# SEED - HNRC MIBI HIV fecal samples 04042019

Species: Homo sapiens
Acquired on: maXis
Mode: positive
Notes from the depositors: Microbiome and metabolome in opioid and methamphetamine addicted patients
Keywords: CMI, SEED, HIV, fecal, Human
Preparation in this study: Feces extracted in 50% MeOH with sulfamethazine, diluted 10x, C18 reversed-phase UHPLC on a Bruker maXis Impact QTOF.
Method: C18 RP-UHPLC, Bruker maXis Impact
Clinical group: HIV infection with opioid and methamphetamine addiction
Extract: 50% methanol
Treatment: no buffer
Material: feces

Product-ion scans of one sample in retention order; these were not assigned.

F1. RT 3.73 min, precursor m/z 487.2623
moz: [89.059,133.082,177.111,180.104,225.123,315.149,316.154,340.160,342.134,347.138,348.140,360.127,361.125,367.167,368.171,369.181,443.164,484.175,484.302,484.757,485.305,487.264]
h: [3.6,6.5,3.6,5.3,4.9,7.5,4.3,6.0,7.4,13.5,4.7,39.7,8.3,100.0,51.6,11.2,10.5,3.6,6.0,3.8,4.9,27.4]

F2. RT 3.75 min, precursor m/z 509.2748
moz: [89.059,120.078,133.084,169.095,177.106,305.156,317.155,344.150,349.185,361.179,393.211,405.212,437.235,438.239,463.177,481.258,491.167,493.264,506.267,506.766,507.272,509.274]
h: [6.8,3.2,4.8,2.5,1.9,2.2,2.5,1.8,5.6,2.3,6.1,2.8,3.8,2.2,6.6,3.9,3.8,2.3,9.2,4.1,2.7,100.0]

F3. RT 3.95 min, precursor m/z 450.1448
moz: [123.043,133.062,151.085,152.091,169.096,181.042,187.103,220.097,256.100,284.124,299.114,300.111,308.111,311.150,312.157,316.132,344.148,404.144,415.186,421.102,422.113,450.143]
h: [3.4,3.5,23.5,3.7,23.8,3.0,3.8,16.0,2.8,10.4,16.2,2.9,4.0,2.8,8.5,3.5,10.0,4.1,3.6,3.2,6.7,100.0]

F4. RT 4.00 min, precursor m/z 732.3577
moz: [317.109,325.156,327.171,328.171,343.163,344.172,345.179,346.185,371.156,372.164,438.200,464.179,470.263,482.192,483.194,484.206,563.295,607.275,608.277,609.280,644.014,732.361]
h: [8.5,4.6,8.9,4.3,14.1,12.3,29.9,3.7,10.0,3.5,4.4,4.6,6.1,100.0,29.2,5.5,7.8,79.9,30.2,5.8,3.6,18.6]

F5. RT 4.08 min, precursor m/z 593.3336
moz: [343.165,344.172,345.177,346.182,466.233,468.249,469.255,470.264,471.267,591.316,593.334]
h: [70.8,100.0,33.1,4.8,3.7,34.5,21.4,10.7,3.5,6.2,51.1]

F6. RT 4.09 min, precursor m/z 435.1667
moz: [197.060,215.025,247.051,248.055,249.048]
h: [3.8,3.1,100.0,15.6,31.6]

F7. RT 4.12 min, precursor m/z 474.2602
moz: [151.086,152.091,169.096,180.101,181.103,284.127,285.127,287.111,299.112,300.116,312.158,313.162,315.107,316.116,344.148,345.149,346.155,347.157,377.130,447.145,448.147,472.247]
h: [51.0,3.6,43.2,24.2,6.1,11.0,5.7,4.7,16.6,5.1,52.4,13.3,6.6,11.2,100.0,14.8,3.7,3.8,17.1,16.7,6.7,3.7]

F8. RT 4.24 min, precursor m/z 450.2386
moz: [110.069,128.069,235.128,251.115,310.133,311.139,325.154,326.158,327.131,327.157,430.333,431.331,450.237]
h: [4.1,4.0,3.3,4.0,7.2,3.2,100.0,23.4,3.6,3.8,30.8,11.0,6.3]

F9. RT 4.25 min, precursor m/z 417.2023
moz: [83.083,126.091,133.088,180.103,186.089,204.100,218.081,219.087,220.099,221.098,232.097,233.099,246.115,250.105,256.098,264.124,274.105,292.117,293.122,294.128,295.142,417.202]
h: [3.9,6.3,3.1,7.0,3.1,6.7,10.4,4.3,5.8,3.8,40.8,4.9,4.6,3.3,3.7,7.3,6.0,100.0,25.0,4.3,6.4,8.6]

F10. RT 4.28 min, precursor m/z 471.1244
moz: [110.069,180.102,187.112,187.148,189.164,304.118,314.143,328.157,342.131,343.137,345.144,346.148,347.144,360.150,427.132,469.286,471.125]
h: [5.6,5.5,4.9,4.9,5.9,4.8,6.1,4.5,34.0,6.2,100.0,21.9,5.1,7.7,20.6,5.8,7.4]

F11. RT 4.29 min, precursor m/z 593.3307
moz: [285.163,299.175,300.183,301.187,343.163,345.178,424.260,425.262,468.243,469.260,470.262,471.268,593.333]
h: [5.6,50.1,100.0,22.5,3.1,11.3,13.8,5.0,3.2,19.0,16.6,4.6,51.2]

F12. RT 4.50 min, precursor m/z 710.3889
moz: [293.128,322.998,386.184,415.184,458.219,459.213,460.219,467.279,511.267,524.290,525.290,583.291,584.300,585.303,586.309,593.335,595.349,617.328,707.374,708.282,708.376,710.391]
h: [11.6,8.8,6.7,5.2,4.2,10.0,5.3,4.5,6.5,4.9,8.9,4.8,11.9,35.1,13.1,4.8,4.9,5.0,6.5,4.9,31.1,100.0]

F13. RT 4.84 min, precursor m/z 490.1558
moz: [165.069,166.076,201.046,202.046,203.043,359.150,360.155,361.149,490.150]
h: [5.5,6.9,100.0,10.0,32.1,28.5,7.2,13.7,5.1]

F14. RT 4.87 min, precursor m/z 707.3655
moz: [290.102,379.164,397.175,421.175,439.185,457.196,458.201,470.266,504.248,522.263,523.262,546.258,564.271,565.276,582.282,583.286,584.285,595.346,596.348,671.347,689.355,707.365]
h: [9.8,2.8,5.9,4.2,10.4,13.1,3.5,5.1,2.2,4.5,2.2,2.9,9.2,3.1,35.2,11.2,2.8,9.5,3.4,2.1,3.5,100.0]

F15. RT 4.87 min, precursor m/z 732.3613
moz: [180.101,202.081,273.121,299.101,315.167,317.113,318.116,327.168,329.145,440.181,441.187,468.171,469.177,470.266,492.251,593.260,607.274,617.332,618.335,644.009,729.352,730.350]
h: [5.5,5.4,12.0,7.3,5.3,100.0,15.5,5.8,6.2,27.7,9.4,14.7,5.5,4.5,13.8,5.8,12.6,44.7,20.2,4.6,6.8,6.8]

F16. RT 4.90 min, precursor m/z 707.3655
moz: [126.092,290.102,292.117,293.126,345.179,417.202,421.178,439.184,457.191,470.266,471.267,564.272,580.266,581.265,582.279,583.279,593.325,595.347,596.348,644.023,705.349,707.367]
h: [3.3,4.5,13.3,3.1,11.9,10.9,3.4,4.9,4.6,43.0,16.1,5.4,10.5,5.1,15.5,5.9,3.2,100.0,30.7,3.4,3.6,31.8]

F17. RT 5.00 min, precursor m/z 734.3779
moz: [299.101,317.112,318.116,439.185,440.184,492.245,617.331,618.334]
h: [8.9,100.0,18.2,10.8,3.4,4.6,9.5,4.3]

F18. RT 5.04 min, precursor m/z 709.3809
moz: [126.090,292.116,293.120,345.181,417.199,470.267,471.267,595.350,596.351,597.360]
h: [3.2,100.0,19.2,5.3,16.4,15.1,6.9,25.4,14.2,5.7]

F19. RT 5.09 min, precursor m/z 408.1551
moz: [110.071,206.085,263.081,264.083,281.092,282.093,291.075,309.084,310.089,362.149,408.153]
h: [3.4,6.0,100.0,21.5,18.1,3.7,15.5,17.8,3.4,7.7,9.7]

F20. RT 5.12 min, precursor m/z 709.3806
moz: [292.118,293.120,345.185,417.201,470.265,471.271,595.349,596.354,597.352]
h: [15.6,3.4,10.3,5.6,65.4,11.7,100.0,38.1,11.9]

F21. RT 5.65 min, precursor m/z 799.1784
moz: [183.042,201.054,223.035,224.039,411.083,411.250,412.085,412.255,413.262]
h: [7.5,9.0,100.0,14.9,27.3,73.6,5.7,20.5,7.9]

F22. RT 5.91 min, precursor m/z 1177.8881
moz: [339.268,357.278,358.281,359.285,375.289,376.292,785.593,786.596]
h: [6.2,100.0,25.8,3.3,17.2,4.5,12.3,6.5]

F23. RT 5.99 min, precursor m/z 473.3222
moz: [107.086,109.099,119.087,131.083,137.044,165.093,173.129,175.149,189.163,201.157,205.160,219.176,449.266,458.315,471.306,473.324]
h: [5.9,7.1,4.2,4.1,11.2,4.7,4.3,5.0,5.1,4.2,4.9,4.6,4.4,4.7,15.3,100.0]

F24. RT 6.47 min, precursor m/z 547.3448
moz: [273.016,489.339,490.338,530.184,547.345]
h: [1.0,11.3,3.6,1.0,100.0]

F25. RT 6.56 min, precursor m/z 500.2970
moz: [89.060,121.065,123.078,133.083,165.089,166.094,177.114,233.189,271.153,277.212,363.170,375.199,407.203,421.229,451.238,475.269,497.284,497.782,498.278,500.296]
h: [3.5,3.8,1.8,3.2,2.3,2.0,1.6,2.6,1.5,1.4,1.6,1.6,2.1,1.5,1.8,1.5,3.5,2.6,2.0,100.0]

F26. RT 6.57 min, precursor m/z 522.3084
moz: [86.096,133.085,177.113,184.072,441.294,519.292,522.309]
h: [3.7,6.0,3.4,20.3,2.5,2.8,100.0]

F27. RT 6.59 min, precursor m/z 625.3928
moz: [477.987,540.006,558.017,622.030,623.033,625.393]
h: [1.0,2.2,0.8,19.3,4.5,100.0]

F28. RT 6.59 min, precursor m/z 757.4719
moz: [757.473]
h: [100.0]

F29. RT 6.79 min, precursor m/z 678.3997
moz: [158.083,209.132,213.163,225.161,227.142,237.161,319.242,320.241,337.252,338.253,412.286,413.288,430.296]
h: [7.0,8.8,12.1,6.1,12.3,10.8,24.8,7.0,50.6,12.0,100.0,24.6,10.4]

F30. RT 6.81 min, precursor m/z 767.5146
moz: [409.235,767.513]
h: [2.6,100.0]
